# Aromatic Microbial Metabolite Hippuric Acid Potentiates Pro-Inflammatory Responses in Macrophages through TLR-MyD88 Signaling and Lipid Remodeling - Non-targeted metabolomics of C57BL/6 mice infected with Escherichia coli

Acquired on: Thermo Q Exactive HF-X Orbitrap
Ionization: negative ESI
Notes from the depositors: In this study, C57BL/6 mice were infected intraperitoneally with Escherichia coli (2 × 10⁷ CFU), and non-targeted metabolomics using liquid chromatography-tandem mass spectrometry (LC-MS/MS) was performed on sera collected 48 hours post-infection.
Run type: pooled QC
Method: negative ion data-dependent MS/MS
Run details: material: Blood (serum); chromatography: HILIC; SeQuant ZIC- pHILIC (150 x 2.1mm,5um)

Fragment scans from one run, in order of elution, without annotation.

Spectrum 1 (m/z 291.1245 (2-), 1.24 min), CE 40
[
- (59.0137,11)
- (79.9575,19)
- (120.0821,4)
- (122.0610,11)
- (134.0611,4)
- (160.0645,5)
- (213.1038,20)
- (223.0878,4)
- (225.1039,5)
- (237.1037,7)
- (238.1116,8)
- (239.1201,7)
- (241.1352,20)
- (253.1351,100)
- (254.1391,11)
- (285.1248,62)
- (286.1294,5)
- (291.1262,19)
- (479.2442,4)
- (494.2698,4)
- (538.2574,4)
]

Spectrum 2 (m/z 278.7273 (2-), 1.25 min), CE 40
[
- (69.8071,100)
- (69.8119,93)
- (278.7278,61)
]

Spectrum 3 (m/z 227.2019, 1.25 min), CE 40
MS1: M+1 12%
[
- (78.9589,1)
- (227.2020,100)
]

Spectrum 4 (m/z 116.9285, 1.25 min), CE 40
[
- (100.9259,100)
]

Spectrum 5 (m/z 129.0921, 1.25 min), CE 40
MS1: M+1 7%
[
- (62.1417,6)
- (68.5852,7)
- (74.2783,7)
- (110.9803,7)
- (112.9409,9)
- (129.0923,100)
]

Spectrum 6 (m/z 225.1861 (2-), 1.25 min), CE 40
[
- (56.2959,1)
- (56.2991,1)
- (59.0136,2)
- (71.0139,1)
- (207.1751,1)
- (225.1864,100)
- (321.2753,1)
- (335.2988,1)
]

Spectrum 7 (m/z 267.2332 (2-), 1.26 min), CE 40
[
- (59.0138,2)
- (66.8075,1)
- (66.8116,1)
- (96.9603,1)
- (98.9558,4)
- (98.9636,1)
- (154.4863,1)
- (267.2332,100)
]

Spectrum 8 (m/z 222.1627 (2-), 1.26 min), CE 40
[
- (50.6401,5)
- (61.1877,5)
- (70.7798,4)
- (96.9600,16)
- (203.1456,4)
- (206.7590,5)
- (222.1625,100)
- (228.4774,9)
- (293.9887,5)
- (304.2415,7)
]

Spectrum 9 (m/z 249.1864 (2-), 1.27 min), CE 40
[
- (59.0137,9)
- (62.2992,1)
- (73.0294,1)
- (79.9577,5)
- (83.0506,2)
- (93.0346,6)
- (96.9604,2)
- (111.0454,3)
- (125.0613,2)
- (127.1133,2)
- (136.9882,1)
- (137.0246,6)
- (152.0480,6)
- (180.0437,2)
- (185.0012,4)
- (205.1250,1)
- (205.1601,9)
- (205.1957,6)
- (228.8284,2)
- (231.1767,1)
- (249.1870,100)
- (374.5031,1)
]

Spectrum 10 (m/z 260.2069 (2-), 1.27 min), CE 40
[
- (59.0136,4)
- (65.1720,1)
- (70.8534,1)
- (78.6372,2)
- (112.0769,2)
- (189.1380,2)
- (251.1992,2)
- (260.2066,100)
- (304.2767,2)
- (459.9079,2)
- (461.3970,2)
- (468.2236,1)
]

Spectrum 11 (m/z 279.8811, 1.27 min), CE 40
[
- (70.0583,91)
- (70.0628,100)
]

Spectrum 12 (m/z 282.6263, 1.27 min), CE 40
[
- (51.0077,40)
- (62.9301,37)
- (70.5664,62)
- (70.8155,78)
- (70.8197,100)
]

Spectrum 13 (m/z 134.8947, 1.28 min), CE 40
[
- (99.9259,5)
- (107.0502,1)
- (134.8948,100)
]

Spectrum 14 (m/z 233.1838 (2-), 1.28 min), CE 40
[
- (59.0136,3)
- (73.3415,2)
- (83.0502,3)
- (97.0656,3)
- (103.2469,2)
- (108.7351,2)
- (112.1646,2)
- (133.1024,2)
- (169.1237,4)
- (177.1212,3)
- (205.1599,3)
- (233.1842,100)
- (279.2325,8)
- (281.2489,5)
- (304.2453,2)
- (310.8862,2)
- (353.1669,2)
- (401.9244,2)
]

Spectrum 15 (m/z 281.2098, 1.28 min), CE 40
[
- (70.3112,100)
]

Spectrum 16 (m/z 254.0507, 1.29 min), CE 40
[
- (63.5543,100)
]

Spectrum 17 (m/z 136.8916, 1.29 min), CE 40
[
- (65.0016,1)
- (99.9256,4)
- (110.9453,1)
- (117.0166,1)
- (136.8918,100)
]

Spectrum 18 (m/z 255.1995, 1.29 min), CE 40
[
- (63.8074,100)
]

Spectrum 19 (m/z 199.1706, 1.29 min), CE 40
[
- (93.0345,1)
- (199.1706,100)
]

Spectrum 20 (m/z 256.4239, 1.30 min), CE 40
[
- (64.0584,98)
- (64.0622,100)
]

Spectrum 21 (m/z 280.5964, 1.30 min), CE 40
[
- (70.0585,100)
- (70.0622,100)
- (76.9636,75)
- (219.9081,69)
]

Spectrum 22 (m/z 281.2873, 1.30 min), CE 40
[
- (70.3111,100)
- (174.1541,52)
- (227.9140,67)
]

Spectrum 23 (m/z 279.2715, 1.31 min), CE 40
[
- (69.8077,95)
- (224.8605,47)
- (228.2752,100)
]

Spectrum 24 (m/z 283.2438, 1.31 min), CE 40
[
- (283.2643,100)
- (283.3373,1)
]

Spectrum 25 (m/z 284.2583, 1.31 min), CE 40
[
- (71.0660,100)
- (71.0707,96)
]

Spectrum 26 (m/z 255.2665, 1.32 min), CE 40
[
- (63.8076,100)
]

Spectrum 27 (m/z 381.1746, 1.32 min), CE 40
[
- (84.9385,7)
- (96.9603,10)
- (99.9259,54)
- (100.9337,18)
- (115.9208,19)
- (116.9286,99)
- (381.1751,100)
]

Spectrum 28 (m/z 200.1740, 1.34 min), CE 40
[
- (50.0428,1)
- (50.0455,1)
- (78.9964,1)
- (79.9572,1)
- (99.9261,1)
- (121.0660,1)
- (200.1740,100)
]

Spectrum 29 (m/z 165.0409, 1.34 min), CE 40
[
- (74.9908,10)
- (91.0221,5)
- (149.0096,100)
- (165.0410,20)
]

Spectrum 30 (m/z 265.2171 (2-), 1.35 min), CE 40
[
- (59.0138,3)
- (78.9591,4)
- (96.9602,100)
- (155.0716,6)
- (221.1549,4)
- (247.1352,3)
- (265.2180,50)
]

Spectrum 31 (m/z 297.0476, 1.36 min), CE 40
[
- (59.0137,7)
- (62.9641,4)
- (74.9908,4)
- (89.0428,2)
- (149.0096,61)
- (183.0122,20)
- (183.1391,3)
- (184.0198,2)
- (185.1199,3)
- (223.0290,3)
- (251.2389,6)
- (253.2538,2)
- (264.9849,32)
- (279.2338,6)
- (281.0163,11)
- (282.9962,3)
- (297.0477,100)
]

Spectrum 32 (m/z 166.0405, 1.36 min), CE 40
[
- (74.9907,5)
- (79.9574,100)
- (80.9652,6)
- (149.0098,6)
- (150.0095,66)
]

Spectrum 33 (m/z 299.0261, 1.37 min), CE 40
[
- (59.0137,4)
- (74.9904,2)
- (149.0095,10)
- (150.9889,32)
- (152.9682,9)
- (208.9767,11)
- (225.0065,3)
- (253.2537,6)
- (255.2114,2)
- (266.9626,27)
- (282.9952,76)
- (299.0250,100)
]

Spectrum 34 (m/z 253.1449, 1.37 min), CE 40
[
- (63.3037,100)
]

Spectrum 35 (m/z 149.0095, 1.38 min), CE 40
[
- (74.9908,17)
- (93.0013,6)
- (149.0097,100)
]

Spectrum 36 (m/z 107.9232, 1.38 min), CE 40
[
- (99.9259,100)
- (100.9258,7)
- (107.9234,3)
]

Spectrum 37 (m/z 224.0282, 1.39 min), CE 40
[
- (56.0064,1)
- (56.0099,1)
- (59.9671,1)
- (74.0247,1)
- (74.9908,11)
- (75.9904,3)
- (75.9945,1)
- (93.0013,2)
- (149.0098,4)
- (150.0095,6)
- (207.9977,4)
- (208.9764,2)
- (224.0293,100)
]

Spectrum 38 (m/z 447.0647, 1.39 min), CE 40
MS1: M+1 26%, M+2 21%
[
- (74.9910,3)
- (78.9592,13)
- (125.0010,7)
- (149.0013,3)
- (208.9768,44)
- (225.0080,100)
- (243.0196,3)
- (403.3582,4)
]

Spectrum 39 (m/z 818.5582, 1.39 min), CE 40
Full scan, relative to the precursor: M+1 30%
[
- (71.0138,5)
- (78.9591,73)
- (96.9697,3)
- (125.0010,34)
- (152.9959,10)
- (163.0167,4)
- (179.0115,5)
- (182.0587,4)
- (255.2334,90)
- (255.2639,4)
- (278.2245,4)
- (279.2333,100)
- (279.2686,4)
- (281.2474,3)
- (293.2498,6)
- (304.2618,3)
- (419.2586,14)
- (671.4642,5)
- (697.4852,19)
- (698.4943,10)
- (741.5321,5)
- (756.5544,5)
]

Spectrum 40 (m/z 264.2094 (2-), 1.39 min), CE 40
[
- (62.9641,11)
- (78.9592,20)
- (79.9573,3)
- (96.9602,100)
- (131.0009,14)
- (167.0122,3)
- (176.0722,6)
- (178.0511,33)
- (179.0595,4)
- (191.0956,8)
- (197.0216,7)
- (220.1349,5)
- (220.1809,5)
- (229.4802,3)
- (264.2101,45)
- (283.2660,6)
]

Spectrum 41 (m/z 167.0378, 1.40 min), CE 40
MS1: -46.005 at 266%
[
- (68.9958,44)
- (74.9907,10)
- (76.9877,6)
- (79.9573,13)
- (93.0012,3)
- (149.0096,22)
- (151.0060,100)
- (167.0373,24)
]

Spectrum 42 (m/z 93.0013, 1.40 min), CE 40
[
- (65.0397,72)
- (73.0116,19)
- (74.9908,100)
- (76.9874,43)
- (93.0013,34)
]

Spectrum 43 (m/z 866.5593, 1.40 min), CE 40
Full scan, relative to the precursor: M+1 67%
[
- (71.0140,3)
- (78.9591,53)
- (125.0009,17)
- (152.9957,15)
- (255.2334,100)
- (279.2332,7)
- (283.2447,9)
- (327.2334,24)
- (341.2491,17)
- (419.2584,6)
- (437.2691,6)
- (480.3098,3)
- (719.4667,3)
- (745.4865,12)
- (804.5562,4)
]

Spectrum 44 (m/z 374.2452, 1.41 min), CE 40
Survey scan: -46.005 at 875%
[
- (74.9908,1)
- (78.9589,4)
- (91.0222,3)
- (150.9892,2)
- (208.9766,4)
- (209.9761,5)
- (225.0072,6)
- (226.0073,6)
- (226.9979,2)
- (232.1096,9)
- (267.9635,1)
- (282.9960,1)
- (289.1807,2)
- (290.1881,3)
- (316.1674,1)
- (341.9839,1)
- (357.0156,1)
- (358.0147,21)
- (358.2145,1)
- (359.0124,4)
- (359.9944,3)
- (374.2454,100)
]

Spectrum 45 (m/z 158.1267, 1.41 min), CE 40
[
- (75.0893,1)
- (89.8703,1)
- (158.1269,100)
]

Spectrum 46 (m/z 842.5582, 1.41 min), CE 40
[
- (59.0136,5)
- (60.9930,4)
- (71.0136,4)
- (78.9590,78)
- (125.0010,26)
- (152.9957,18)
- (179.0122,6)
- (181.0273,5)
- (255.2333,100)
- (259.2452,5)
- (279.2332,58)
- (281.2491,4)
- (290.8920,4)
- (293.2491,4)
- (302.2257,5)
- (303.2330,46)
- (317.2498,16)
- (419.2571,7)
- (695.4700,4)
- (721.4832,19)
- (722.4922,7)
- (780.5618,9)
]

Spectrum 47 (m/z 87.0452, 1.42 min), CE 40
[
- (58.3258,3)
- (83.9934,3)
- (87.0452,100)
]

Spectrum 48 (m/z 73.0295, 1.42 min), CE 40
[
- (53.9698,1)
- (73.0295,100)
]

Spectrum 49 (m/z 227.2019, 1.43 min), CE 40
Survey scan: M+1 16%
[
- (210.9749,1)
- (227.2020,100)
]

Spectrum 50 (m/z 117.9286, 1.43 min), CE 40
[
- (100.9259,31)
- (117.9287,100)
]

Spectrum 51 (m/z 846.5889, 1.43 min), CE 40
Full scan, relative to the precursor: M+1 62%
[
- (71.0140,6)
- (78.9591,79)
- (122.9860,3)
- (125.0009,32)
- (134.9854,3)
- (152.9963,14)
- (163.0173,6)
- (179.0120,6)
- (278.2266,6)
- (279.2333,100)
- (280.2370,4)
- (281.2483,16)
- (283.2646,78)
- (283.3006,3)
- (293.2501,5)
- (447.2878,13)
- (699.4995,4)
- (725.5126,16)
- (726.5215,9)
- (769.5618,5)
]

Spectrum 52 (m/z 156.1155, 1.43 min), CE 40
[
- (71.0137,36)
- (102.0083,16)
- (113.0613,24)
- (127.0762,27)
- (141.0925,21)
- (156.1153,100)
]

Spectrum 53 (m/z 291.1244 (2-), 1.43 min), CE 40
[
- (59.0136,12)
- (72.7982,4)
- (72.8026,4)
- (73.0295,100)
- (79.9571,5)
- (96.9601,3)
- (122.0611,4)
- (160.0640,4)
- (213.1027,11)
- (237.1039,4)
- (238.1119,4)
- (239.1173,3)
- (241.1346,11)
- (247.1700,5)
- (253.1350,59)
- (254.1394,7)
- (285.1247,34)
- (291.1239,15)
- (494.2670,4)
]

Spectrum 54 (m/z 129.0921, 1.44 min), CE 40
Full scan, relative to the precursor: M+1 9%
[
- (51.8135,5)
- (52.4227,5)
- (61.6640,6)
- (64.7924,6)
- (68.4953,6)
- (129.0922,100)
]

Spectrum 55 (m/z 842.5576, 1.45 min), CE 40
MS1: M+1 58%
[
- (71.0135,5)
- (78.9591,89)
- (96.9697,4)
- (125.0010,39)
- (152.9961,18)
- (179.0113,7)
- (255.2338,34)
- (256.2369,9)
- (279.2333,100)
- (279.2684,4)
- (280.2363,7)
- (281.2486,78)
- (293.2494,7)
- (303.2332,5)
- (304.2739,4)
- (305.2483,17)
- (445.2709,11)
- (697.4810,6)
- (723.4995,21)
- (724.4990,8)
- (767.5427,7)
- (782.5756,5)
]

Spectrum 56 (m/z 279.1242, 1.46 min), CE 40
[
- (69.8073,100)
- (207.0671,68)
]

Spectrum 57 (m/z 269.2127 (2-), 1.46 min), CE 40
[
- (59.0137,13)
- (67.3110,3)
- (67.3156,3)
- (72.9930,2)
- (223.2063,3)
- (225.2233,4)
- (269.2131,100)
]

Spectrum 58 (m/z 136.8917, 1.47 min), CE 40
[
- (64.0050,1)
- (65.0012,2)
- (92.0295,1)
- (93.0342,1)
- (99.9258,5)
- (136.8918,100)
]

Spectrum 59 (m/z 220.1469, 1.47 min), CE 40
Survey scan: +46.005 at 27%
[
- (148.0528,7)
- (205.1235,29)
- (220.1471,100)
]

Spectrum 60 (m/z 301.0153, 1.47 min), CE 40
[
- (59.0137,13)
- (78.9591,100)
- (150.9888,3)
- (152.9682,3)
- (152.9855,5)
- (203.1811,7)
- (217.0726,5)
- (257.2281,34)
- (268.9621,6)
- (282.9958,27)
- (284.9936,16)
]
